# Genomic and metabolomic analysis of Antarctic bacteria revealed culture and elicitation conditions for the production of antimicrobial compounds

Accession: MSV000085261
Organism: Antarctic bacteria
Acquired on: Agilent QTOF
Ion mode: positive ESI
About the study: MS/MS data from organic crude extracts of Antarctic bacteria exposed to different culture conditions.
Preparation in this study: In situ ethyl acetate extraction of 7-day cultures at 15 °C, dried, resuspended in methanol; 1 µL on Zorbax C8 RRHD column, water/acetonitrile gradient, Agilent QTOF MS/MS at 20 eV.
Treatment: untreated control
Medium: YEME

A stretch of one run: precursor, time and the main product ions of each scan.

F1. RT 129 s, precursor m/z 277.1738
55.014 50
56.991 59
57.028 41
58.022 34
67.011 100
68.989 29
69.026 89
71.004 33
79.008 23
81.023 39
84.979 21
91.007 46
94.014 23
95.038 26
105.022 24
118.019 25
119.034 19
121.050 19
123.028 21
123.064 25
135.034 39
167.003 19

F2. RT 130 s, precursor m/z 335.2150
93.023 14
109.013 34
110.954 30
111.030 36
122.989 18
125.042 18
152.997 12
153.079 14
167.057 15
183.078 15
217.100 13
221.098 27
243.119 16
247.149 100
249.898 12
257.150 18
275.190 16
279.128 16
291.143 12
317.153 41
318.167 13
320.107 24

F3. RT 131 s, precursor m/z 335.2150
55.014 20
57.028 38
67.011 72
69.027 48
79.009 39
81.026 20
93.019 47
95.005 21
95.038 100
105.021 37
109.053 92
111.995 36
120.039 36
121.049 76
122.017 32
123.031 52
124.973 42
133.050 18
165.071 20
169.022 38
173.074 45
291.107 38

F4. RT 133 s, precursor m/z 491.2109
120.031 24
139.019 10
199.086 12
220.091 15
247.087 49
267.093 10
283.017 8
295.086 21
296.090 14
346.160 81
347.164 16
374.160 9
391.114 9
392.099 8
394.162 67
395.164 37
435.105 42
448.218 12
449.204 9
452.113 10
465.238 100
466.245 18

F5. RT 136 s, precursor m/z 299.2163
85.051 24
97.055 30
163.024 18
231.090 100

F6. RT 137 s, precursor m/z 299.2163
111.023 37
169.035 30
179.048 42
281.171 100
284.159 29
299.214 56

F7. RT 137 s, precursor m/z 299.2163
56.996 45
57.990 61
87.050 53
119.033 26
213.070 60
270.233 43
274.165 100
282.226 21

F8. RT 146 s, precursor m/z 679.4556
319.219 2
379.249 2
385.181 2
399.701 2
565.359 2
676.003 2
679.460 100

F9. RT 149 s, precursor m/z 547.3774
509.325 4
547.380 100

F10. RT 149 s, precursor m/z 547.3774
169.046 5
547.381 100

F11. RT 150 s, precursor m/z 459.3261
57.031 16
84.082 3
294.132 11
305.162 6
459.332 100

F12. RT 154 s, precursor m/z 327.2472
89.058 9
107.083 5
123.121 2
133.083 12
154.088 18
218.081 7
271.078 5
327.250 100

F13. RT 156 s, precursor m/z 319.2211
58.072 2
73.026 9
85.098 7
95.083 8
117.051 10
123.113 9
137.094 12
151.093 6
189.160 9
193.163 4
245.220 4
248.088 9
264.125 2
283.234 5
319.220 100

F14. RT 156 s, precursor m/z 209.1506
53.037 7
55.053 12
58.041 15
65.036 15
80.059 8
85.028 100
86.030 14
120.885 5
124.052 61
125.056 22
137.055 8
138.061 4
141.069 15
165.074 8

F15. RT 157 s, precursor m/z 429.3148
57.068 96
59.060 67
69.068 66
71.083 68
86.066 94
109.102 31
151.055 75
309.088 41
311.288 65
367.798 100

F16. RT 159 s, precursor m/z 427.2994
151.145 1
271.158 1
343.217 1
413.321 5
413.768 1
427.305 100

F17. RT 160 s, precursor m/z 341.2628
109.099 7
123.113 18
157.010 5
287.135 4
296.283 20
341.260 100

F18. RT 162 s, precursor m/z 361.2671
85.098 3
107.083 2
133.082 3
161.132 2
195.123 2
247.205 1
283.159 2
305.240 1
361.270 100

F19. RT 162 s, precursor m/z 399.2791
109.105 82
124.123 60
131.068 45
132.071 49
151.150 30
177.166 100
217.101 40
234.965 43
249.183 99
257.134 33
331.161 40
384.199 45
388.802 73
397.176 27

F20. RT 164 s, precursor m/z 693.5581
151.069 1
195.137 1
293.167 1
335.225 1
405.330 1
659.412 1
666.856 1
676.358 1
679.397 1
684.916 1
689.383 1
691.492 1
693.565 100

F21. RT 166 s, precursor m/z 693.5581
316.124 1
457.977 1
480.277 1
525.350 1
632.771 1
693.565 100

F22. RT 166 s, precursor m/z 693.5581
225.065 1
377.222 1
435.225 1
463.325 1
530.118 1
535.354 1
633.427 1
690.865 1
693.567 100

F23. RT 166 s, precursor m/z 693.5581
123.043 2
134.106 2
137.064 1
183.136 1
247.127 1
343.216 1
409.316 1
411.253 1
413.272 6
439.297 2
440.295 1
454.078 1
461.201 1
553.377 1
557.305 1
570.499 1
693.563 100

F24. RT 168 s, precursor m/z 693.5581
95.083 2
113.070 1
144.102 1
158.961 1
176.084 1
219.170 1
221.114 1
371.201 1
405.298 1
413.262 1
417.222 1
421.263 1
466.289 1
516.365 1
575.424 1
621.284 1
637.333 1
637.357 1
639.346 2
640.302 1
678.436 1
693.564 100

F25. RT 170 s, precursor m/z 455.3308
455.336 100

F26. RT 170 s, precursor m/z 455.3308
455.336 100

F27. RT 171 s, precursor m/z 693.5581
235.128 1
676.372 1
693.566 100

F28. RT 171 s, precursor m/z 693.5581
57.035 1
150.064 1
178.054 1
312.301 1
327.217 1
373.143 1
380.169 2
409.285 1
413.269 3
414.275 3
439.286 2
545.760 1
558.276 1
600.096 1
639.375 1
660.504 1
693.563 100

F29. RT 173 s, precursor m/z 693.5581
220.127 1
376.214 1
413.264 1
541.351 1
620.370 1
627.343 1
693.564 100

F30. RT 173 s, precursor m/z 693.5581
57.071 3
62.979 1
177.056 3
209.111 2
224.118 1
302.204 1
311.153 1
327.233 1
385.260 1
409.286 1
413.276 6
414.294 1
431.279 1
439.287 3
440.293 1
467.337 2
573.444 2
693.563 100

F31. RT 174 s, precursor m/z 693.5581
401.079 1
641.292 1
691.701 1
693.564 100

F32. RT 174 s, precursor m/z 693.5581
283.270 3
300.134 3
326.250 1
327.222 1
362.209 2
410.297 3
413.280 7
414.281 2
439.289 6
440.298 3
510.380 2
524.353 1
543.337 1
545.438 1
574.893 2
601.441 2
634.514 1
689.620 1
689.826 1
691.195 1
693.562 100

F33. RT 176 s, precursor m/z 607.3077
275.204 1
316.232 1
515.273 1
517.270 1
589.318 2
591.898 1
607.311 100

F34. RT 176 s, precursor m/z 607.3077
102.940 1
223.030 3
250.150 1
346.146 1
361.283 1
451.922 1
515.275 3
516.280 3
517.655 1
526.250 1
548.394 1
551.297 1
574.432 1
589.323 2
590.208 1
590.305 5
591.296 2
592.364 4
593.366 1
603.801 1
605.033 1
607.310 100

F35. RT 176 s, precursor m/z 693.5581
530.635 1
593.560 1
597.877 1
693.564 100

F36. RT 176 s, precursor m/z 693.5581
185.113 3
203.041 1
233.146 1
253.145 2
298.017 1
580.495 1
677.470 1
690.928 1
693.565 100

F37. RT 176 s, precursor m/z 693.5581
183.104 2
282.270 1
283.073 3
395.270 2
405.231 2
405.818 1
413.273 13
439.289 11
440.303 5
525.180 4
557.322 1
559.348 5
635.500 2
651.347 1
659.279 2
676.522 1
690.519 2
691.283 1
693.563 100

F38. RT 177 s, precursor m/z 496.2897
441.347 1
496.294 100

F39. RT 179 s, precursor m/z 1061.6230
603.291 5
719.224 2
1058.732 1
1061.625 100

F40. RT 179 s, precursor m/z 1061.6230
331.286 1
460.199 1
503.192 2
535.267 1
535.547 2
696.421 3
815.488 3
915.558 3
917.599 2
1055.416 2
1059.994 3
1061.627 100

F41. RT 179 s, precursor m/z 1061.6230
118.093 2
137.066 5
165.168 6
281.092 4
400.159 8
412.254 5
415.038 5
415.293 5
641.416 7
770.708 2
793.353 5
815.547 5
847.606 1
868.529 10
868.569 5
869.608 1
914.550 4
1027.486 6
1059.724 7
1061.630 100

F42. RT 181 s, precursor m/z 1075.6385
357.152 1
615.949 1
620.362 1
769.479 1
808.354 3
1071.983 1
1073.806 1
1075.646 100

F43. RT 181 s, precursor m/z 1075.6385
441.195 2
939.172 1
939.522 1
1031.314 1
1049.691 1
1070.817 1
1071.801 1
1073.702 2
1075.645 100

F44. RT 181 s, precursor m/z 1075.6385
450.167 2
494.362 2
567.242 1
618.288 1
619.286 3
619.346 4
727.462 2
751.486 1
769.454 1
793.353 3
798.465 2
815.492 3
837.555 2
838.538 1
882.607 2
928.561 3
928.591 4
929.606 2
945.618 2
1009.304 2
1070.296 2
1075.644 100

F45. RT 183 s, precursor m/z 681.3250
139.076 1
271.107 1
439.345 1
450.343 1
451.444 1
507.439 1
515.313 1
516.270 1
551.387 2
589.289 2
589.326 2
590.302 1
663.325 4
663.770 2
664.315 3
664.644 2
677.452 1
679.091 1
681.332 100

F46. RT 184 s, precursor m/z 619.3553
153.050 10
237.107 8
249.153 8
263.138 4
363.220 10
365.297 14
391.210 10
429.364 4
461.498 13
473.392 4
485.262 2
506.314 7
619.361 100

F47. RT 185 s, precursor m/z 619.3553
85.097 35
194.158 21
198.078 56
236.126 18
249.106 14
277.186 13
338.336 17
351.246 28
391.218 25
392.209 12
415.274 14
420.306 34
477.357 11
491.324 20
529.411 12
533.412 21
533.436 10
577.358 16
581.203 21
594.229 12
596.187 25
619.354 100

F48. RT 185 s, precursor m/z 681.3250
81.032 7
115.075 6
136.999 8
139.071 13
157.130 16
178.061 4
189.156 7
221.080 4
225.096 8
340.997 8
341.025 11
371.275 4
372.949 7
399.018 7
426.410 6
443.264 6
515.273 10
517.298 3
563.446 7
664.316 3
665.326 6
681.326 100

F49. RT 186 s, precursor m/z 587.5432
165.835 1
587.547 100

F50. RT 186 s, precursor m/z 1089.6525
221.775 1
415.034 4
555.754 1
1082.361 2
1082.650 1
1085.247 2
1089.658 100

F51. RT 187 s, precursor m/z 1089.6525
158.130 1
182.061 3
457.199 2
524.340 2
696.492 2
814.508 4
883.433 3
896.187 2
1008.500 2
1061.635 1
1083.515 3
1089.656 100

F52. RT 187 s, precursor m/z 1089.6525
97.064 7
99.075 3
100.084 8
117.088 12
290.952 7
360.757 3
413.890 3
462.987 10
521.390 3
729.434 3
733.406 3
734.324 3
781.515 13
793.275 6
852.541 3
942.629 2
973.570 6
1070.715 7
1071.631 4
1083.162 3
1083.833 2
1089.656 100

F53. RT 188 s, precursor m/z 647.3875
70.064 1
249.110 2
391.149 1
527.329 2
647.394 100

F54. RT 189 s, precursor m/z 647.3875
71.013 1
83.049 2
323.254 1
349.279 2
353.206 1
570.277 1
643.386 1
647.393 100

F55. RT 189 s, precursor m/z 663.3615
274.862 4
309.285 1
407.142 2
537.381 1
607.393 6
637.445 1
663.366 100

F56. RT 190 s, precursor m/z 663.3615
81.071 1
239.123 3
249.178 14
256.114 4
290.238 7
295.031 4
309.290 9
317.181 4
363.293 3
392.335 5
409.362 8
466.315 2
490.364 2
543.366 4
547.448 3
551.321 6
552.330 2
603.482 2
608.406 2
619.422 5
647.576 6
663.371 100

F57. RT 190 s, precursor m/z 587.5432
584.175 1
587.547 100

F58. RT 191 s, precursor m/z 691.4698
435.235 18
436.239 3
437.233 1
665.694 1
673.345 1
689.265 1
691.474 100

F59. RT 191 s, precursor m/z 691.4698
435.235 100
436.235 31
437.236 3
453.250 3

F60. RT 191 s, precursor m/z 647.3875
333.942 1
335.212 2
347.170 3
366.269 1
391.211 6
395.328 2
518.420 1
559.422 2
575.426 2
579.270 2
586.525 1
631.496 2
647.388 100

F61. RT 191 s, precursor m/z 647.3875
293.202 4
334.131 3
361.308 7
369.317 3
390.213 6
391.207 26
391.306 6
392.211 4
394.205 7
443.850 2
465.315 3
506.613 2
511.824 1
533.469 1
644.442 1
647.392 100

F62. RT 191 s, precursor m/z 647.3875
115.087 13
121.065 24
138.065 8
141.048 8
163.144 18
180.059 8
321.252 7
335.223 16
336.226 7
337.235 6
341.006 7
365.225 9
391.209 21
393.211 7
393.292 10
394.224 7
395.317 7
518.352 6
528.318 6
533.452 9
643.769 6
647.392 100

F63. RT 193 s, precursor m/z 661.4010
260.961 8
392.203 8
491.390 8
504.455 27
521.367 19
551.395 34
607.392 20
608.415 14
618.505 21
646.568 12
647.497 9
661.408 100
